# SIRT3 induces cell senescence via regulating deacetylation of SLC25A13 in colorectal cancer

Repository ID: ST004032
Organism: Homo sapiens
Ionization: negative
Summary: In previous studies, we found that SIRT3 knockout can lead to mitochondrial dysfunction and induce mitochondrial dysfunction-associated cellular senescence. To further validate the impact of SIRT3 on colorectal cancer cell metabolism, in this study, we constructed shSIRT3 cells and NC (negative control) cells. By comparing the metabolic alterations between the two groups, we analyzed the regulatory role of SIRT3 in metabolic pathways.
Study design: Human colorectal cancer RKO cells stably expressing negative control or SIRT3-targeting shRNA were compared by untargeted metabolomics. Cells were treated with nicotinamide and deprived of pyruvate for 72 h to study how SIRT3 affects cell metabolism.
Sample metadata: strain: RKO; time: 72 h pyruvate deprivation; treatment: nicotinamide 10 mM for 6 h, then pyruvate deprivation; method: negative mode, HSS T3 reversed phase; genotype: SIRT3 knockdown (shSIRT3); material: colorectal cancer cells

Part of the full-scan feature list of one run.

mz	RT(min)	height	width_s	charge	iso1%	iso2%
186.896	0.62	3.2e5	38	-	-	-
168.885	0.62	2.2e5	38	-	-	-
209.947	0.64	1.7e6	4	-	-	-
421.834	0.64	7.4e5	4	-	-	-
210.948	0.64	4.7e5	4	-	-	-
450.837	0.64	4.5e5	4	-	-	-
338.888	0.64	4.1e5	4	-	-	-
452.837	0.64	2.5e5	4	-	-	-
101.022	0.66	1.8e6	13	-	-	-
148.948	0.66	1.6e6	4	-	-	-
306.907	0.66	1.5e6	5	-	-	-
290.948	0.66	1.4e6	4	-	-	-
291.945	0.66	1.0e6	4	-	-	-
262.929	0.66	9.5e5	4	-	-	-
276.913	0.66	9.5e5	5	-	-	-
150.945	0.66	6.7e5	4	-	-	-
317.916	0.66	6.0e5	5	-	-	-
356.158	0.66	5.2e5	5	-	-	-
203.003	0.66	3.9e5	4	-	-	-
200.951	0.66	3.8e5	4	-	-	-
303.911	0.66	3.7e5	6	-	-	-
128.966	0.66	3.1e5	4	-	-	-
211.945	0.66	2.4e5	4	-	-	-
156.961	0.67	1.2e6	5	-	-	-
102.987	0.67	8.9e5	5	-	-	-
244.963	0.67	7.8e5	4	-	-	-
114.987	0.67	6.8e5	4	-	-	-
258.915	0.69	1.3e6	4	-	-	-
146.964	0.69	6.3e5	5	-	-	-
532.865	0.69	2.9e5	7	-	-	-
770.862	0.71	1.6e6	4	-	-	-
333.937	0.71	1.3e6	4	-	-	-
401.924	0.71	1.1e6	4	-	-	-
469.912	0.71	1.0e6	4	-	-	-
290.933	0.71	9.6e5	3	-	-	-
838.849	0.71	9.2e5	4	-	-	-
530.863	0.71	9.1e5	3	-	-	-
224.961	0.71	8.4e5	4	-	-	-
598.851	0.71	8.3e5	3	-	-	-
802.813	0.71	3.8e5	4	-	-	-
884.842	0.71	3.6e5	4	-	-	-
917.834	0.72	1.2e6	3	-	-	-
713.872	0.72	1.2e6	3	2	49	-
358.921	0.72	6.8e5	5	-	-	-
442.892	0.72	6.3e5	4	-	-	-
666.837	0.72	5.8e5	4	-	-	-
378.913	0.72	5.2e5	4	-	-	-
650.862	0.72	5.2e5	4	-	-	-
734.824	0.72	4.8e5	3	-	-	-
718.849	0.72	4.6e5	3	-	-	-
865.821	0.72	4.1e5	3	-	-	-
786.837	0.72	3.7e5	4	-	-	-
84.989	0.72	3.5e5	4	-	-	-
142.994	0.72	2.8e5	4	-	-	-
747.865	0.74	1.5e6	4	-	-	-
963.326	0.74	1.4e6	3	-	-	-
781.859	0.74	1.4e6	3	2	52	-
849.847	0.74	1.2e6	3	-	-	-
827.853	0.74	1.0e6	3	-	-	-
951.827	0.74	1.0e6	3	2	58	-
1019.814	0.74	8.5e5	3	-	-	-
857.834	0.74	7.9e5	3	-	-	-
790.844	0.74	7.2e5	3	-	-	-
631.379	0.74	6.6e5	3	-	-	-
755.853	0.74	6.2e5	3	-	-	-
789.845	0.74	6.2e5	3	-	-	-
578.866	0.74	6.0e5	5	-	-	-
925.821	0.74	6.0e5	3	1	81	-
877.321	0.74	5.8e5	3	2	153	-
714.838	0.74	5.7e5	4	-	-	-
850.348	0.74	5.1e5	3	-	-	-
782.825	0.74	4.9e5	4	-	-	-
582.874	0.74	4.4e5	4	-	-	-
646.852	0.74	4.3e5	4	-	-	-
831.828	0.74	4.2e5	3	-	-	-
903.327	0.75	1.9e6	3	-	-	-
835.340	0.75	1.8e6	3	2	90	-
382.918	0.75	1.7e6	4	-	-	-
842.824	0.75	1.7e6	3	2	54	-
450.905	0.75	1.6e6	3	-	-	-
1005.308	0.75	1.6e6	3	-	-	-
815.853	0.75	1.5e6	3	1	27	-
665.372	0.75	1.5e6	3	-	-	-
869.334	0.75	1.5e6	3	-	-	-
937.322	0.75	1.5e6	3	-	-	-
971.314	0.75	1.5e6	3	-	-	-
586.879	0.75	1.4e6	3	-	-	-
623.390	0.75	1.4e6	3	-	-	-
80.542	0.75	1.3e6	3	-	-	-
518.893	0.75	1.3e6	3	-	-	-
997.320	0.75	1.3e6	3	2	74	-
733.858	0.75	1.3e6	3	-	-	-
883.840	0.75	1.2e6	3	-	-	-
706.850	0.75	1.2e6	3	-	-	-
620.843	0.75	1.2e6	3	-	-	-
691.878	0.75	1.1e6	3	-	-	-
654.867	0.75	9.7e5	3	-	-	-
979.807	0.75	9.0e5	3	-	-	-
959.813	0.75	9.0e5	3	-	-	-
810.832	0.75	8.6e5	3	-	-	-
775.340	0.75	7.7e5	3	-	-	-
985.821	0.75	7.0e5	3	-	-	-
956.816	0.75	6.5e5	3	-	-	-
196.945	0.75	6.4e5	4	-	-	-
80.541	0.75	6.2e5	3	-	-	-
157.010	0.75	5.6e5	5	-	-	-
510.879	0.75	5.6e5	5	-	-	-
673.359	0.75	5.1e5	3	-	-	-
748.367	0.75	5.0e5	3	-	-	-
88.095	0.75	4.2e5	3	-	-	-
292.985	0.75	3.6e5	4	-	-	-
878.821	0.75	3.3e5	3	-	-	-
95.650	0.75	2.9e5	3	-	-	-
128.958	0.76	2.2e6	5	-	-	-
96.835	0.76	6.3e5	4	-	-	-
96.966	0.78	1.8e6	3	-	-	-
104.952	0.78	1.3e6	4	-	-	-
308.915	0.80	8.6e5	3	-	-	-
478.727	0.81	2.0e6	3	-	-	-
418.772	0.81	1.6e6	3	-	-	-
296.820	0.81	1.5e6	8	-	-	-
476.730	0.81	1.2e6	3	-	-	-
368.756	0.81	1.2e6	6	-	-	-
538.683	0.81	9.5e5	3	-	-	-
534.689	0.81	6.2e5	3	-	-	-
370.753	0.81	5.6e5	5	-	-	-
302.834	0.82	2.1e6	3	-	-	-
350.763	0.82	2.0e6	4	-	-	-
234.847	0.82	2.0e6	4	-	-	-
172.940	0.82	2.0e6	3	-	-	-
568.621	0.82	1.9e6	3	-	-	-
472.761	0.82	1.9e6	3	-	-	-
460.736	0.82	1.8e6	3	-	-	-
478.706	0.82	1.8e6	3	-	-	-
360.793	0.82	1.8e6	3	-	-	-
586.591	0.82	1.7e6	3	-	-	-
414.803	0.82	1.7e6	3	-	-	-
398.787	0.82	1.6e6	4	-	-	-
412.717	0.82	1.5e6	4	-	-	-
420.748	0.82	1.5e6	3	-	-	-
164.908	0.82	1.5e6	4	-	-	-
379.740	0.82	1.5e6	3	-	-	-
412.806	0.82	1.3e6	3	-	-	-
118.929	0.82	1.3e6	3	-	-	-
474.759	0.82	1.3e6	3	-	-	-
168.856	0.82	1.3e6	6	-	-	-
472.692	0.82	1.3e6	5	-	-	-
530.720	0.82	1.2e6	3	-	-	-
536.685	0.82	1.1e6	3	-	-	-
466.681	0.82	1.1e6	3	-	-	-
466.729	0.82	9.8e5	9	-	-	-
524.687	0.82	9.6e5	8	-	-	-
592.648	0.82	7.1e5	4	-	-	-
424.717	0.82	7.0e5	4	-	-	-
356.755	0.82	6.5e5	3	-	-	-
468.677	0.84	2.1e6	3	-	-	-
456.698	0.84	2.1e6	4	-	-	-
410.719	0.84	2.0e6	4	-	-	-
450.708	0.84	1.9e6	4	-	-	-
161.992	0.84	1.8e6	3	-	-	-
526.635	0.84	1.8e6	3	-	-	-
470.675	0.84	1.7e6	3	-	-	-
398.739	0.84	1.3e6	4	-	-	-
408.723	0.84	1.2e6	4	-	-	-
396.790	0.84	1.2e6	5	-	-	-
426.714	0.84	1.2e6	6	-	-	-
566.625	0.84	1.1e6	4	-	-	-
528.633	0.84	1.1e6	3	-	-	-
366.759	0.84	9.5e5	8	-	-	-
414.714	0.84	7.2e5	3	-	-	-
526.657	0.85	2.0e6	4	-	-	-
344.729	0.85	2.0e6	5	-	-	-
226.815	0.85	2.0e6	6	-	-	-
586.612	0.85	1.8e6	4	-	-	-
484.671	0.85	1.7e6	4	-	-	-
574.566	0.85	1.7e6	4	-	-	-
288.768	0.85	1.7e6	5	-	-	-
508.667	0.85	1.6e6	5	-	-	-
812.391	0.85	1.6e6	3	-	-	-
584.615	0.85	1.5e6	4	-	-	-
166.859	0.85	1.4e6	8	-	-	-
466.701	0.85	1.4e6	5	-	-	-
792.422	0.85	1.4e6	3	-	-	-
472.672	0.85	1.1e6	3	-	-	-
486.667	0.85	1.1e6	4	-	-	-
542.630	0.85	1.1e6	7	-	-	-
588.609	0.85	1.1e6	4	-	-	-
498.676	0.85	1.0e6	3	-	-	-
544.627	0.85	9.5e5	4	-	-	-
399.725	0.85	8.9e5	3	-	-	-
520.649	0.85	8.7e5	4	-	-	-
398.693	0.85	7.8e5	3	-	-	-
662.542	0.85	7.7e5	3	-	-	-
660.545	0.85	6.7e5	4	-	-	-
402.688	0.87	2.2e6	4	-	-	-
458.649	0.87	2.1e6	3	-	-	-
460.646	0.87	2.1e6	4	-	-	-
404.732	0.87	2.0e6	7	-	-	-
446.717	0.87	1.9e6	4	-	-	-
440.678	0.87	1.8e6	4	-	-	-
